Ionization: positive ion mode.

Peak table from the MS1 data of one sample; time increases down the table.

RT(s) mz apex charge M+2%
515 121.028 4.2e3 - -
515 167.032 3.9e3 - -
517 752.515 2.5e3 - -
518 359.241 5.7e3 - -
518 218.151 2.4e3 - -
519 401.336 7.3e3 - -
519 402.346 2.2e3 - -
519 782.851 2.0e3 - -
519 248.055 4.2e3 - -
519 349.183 3.5e3 - -
519 752.523 2.4e3 - -
520 270.279 2.9e3 - -
520 306.131 2.4e3 - -
520 133.073 2.0e3 - -
520 459.302 1.1e4 1 -
520 481.284 4.2e3 1 -
520 403.241 3.9e3 - -
520 158.154 2.7e3 - -
520 347.175 2.1e3 - -
520 504.358 6.9e3 1 7
520 481.279 4.0e3 1 -
520 403.236 3.8e3 1 -
520 792.583 3.1e3 - -
520 814.570 2.1e3 - -
521 239.149 2.0e3 - -
521 516.389 2.5e3 - -
522 236.073 4.9e3 - -
522 766.571 6.7e3 - -
523 133.063 2.0e3 - -
523 204.120 2.0e3 - -
524 472.364 3.4e3 - -
524 767.572 2.8e3 - -
524 270.279 2.6e3 - -
525 550.628 7.7e3 1 -
525 139.096 2.3e3 - -
525 171.149 2.1e3 - -
525 164.118 3.0e3 - -
525 321.313 5.3e3 1 -
526 164.118 3.1e3 - -
526 229.139 7.8e3 - -
527 100.075 2.2e3 - -
528 133.074 2.1e3 - -
528 220.023 5.8e3 - -
528 472.365 3.1e3 - -
530 427.304 2.6e3 - -
530 312.325 1.4e4 1 -
530 230.141 2.7e3 - -
532 280.098 2.7e3 - -
532 441.297 7.9e3 1 -
532 419.313 4.6e3 1 -
532 785.586 1.0e4 - -
532 248.055 3.9e3 - -
533 226.157 2.3e3 - -
533 164.116 2.5e3 - -
534 280.095 2.3e3 - -
536 754.535 8.1e3 1 -
537 166.103 6.1e3 - -
537 139.097 2.0e3 - -
539 226.157 2.4e3 - -
540 312.327 8.4e3 - -
540 393.212 7.4e3 - -
540 310.311 6.9e3 - -
540 141.000 6.5e3 - -
540 318.927 2.2e3 - -
540 264.269 2.1e3 - -
541 270.279 3.2e3 - -
541 230.141 2.4e3 - -
541 166.103 5.7e3 - -
541 706.534 2.4e3 - -
541 248.055 3.8e3 1 -
542 406.269 2.6e3 - -
542 220.023 5.4e3 - -
542 190.112 2.2e3 - -
543 248.055 3.8e3 - -
544 166.107 6.0e3 - -
544 455.314 2.8e3 1 -
546 166.104 5.7e3 - -
546 781.553 1.0e4 - -
546 229.139 6.3e3 - -
548 217.107 7.6e3 - -
549 139.099 2.3e3 - -
549 230.138 2.1e3 - -
549 166.106 5.8e3 - -
551 149.931 1.4e4 - -
551 102.091 2.4e3 - -
551 229.142 6.3e3 - -
552 147.931 1.4e4 - -
552 188.957 2.8e3 - -
555 354.287 2.1e3 - -
555 754.534 3.1e3 - -
555 100.111 2.0e3 - -
556 190.958 2.5e3 - -
556 270.279 3.8e3 - -
556 230.141 2.2e3 - -
557 184.985 2.0e3 - -
557 236.073 3.6e3 - -
559 270.275 3.1e3 - -
559 245.099 2.0e3 - -
560 354.282 2.1e3 - -
563 754.535 2.2e3 - -
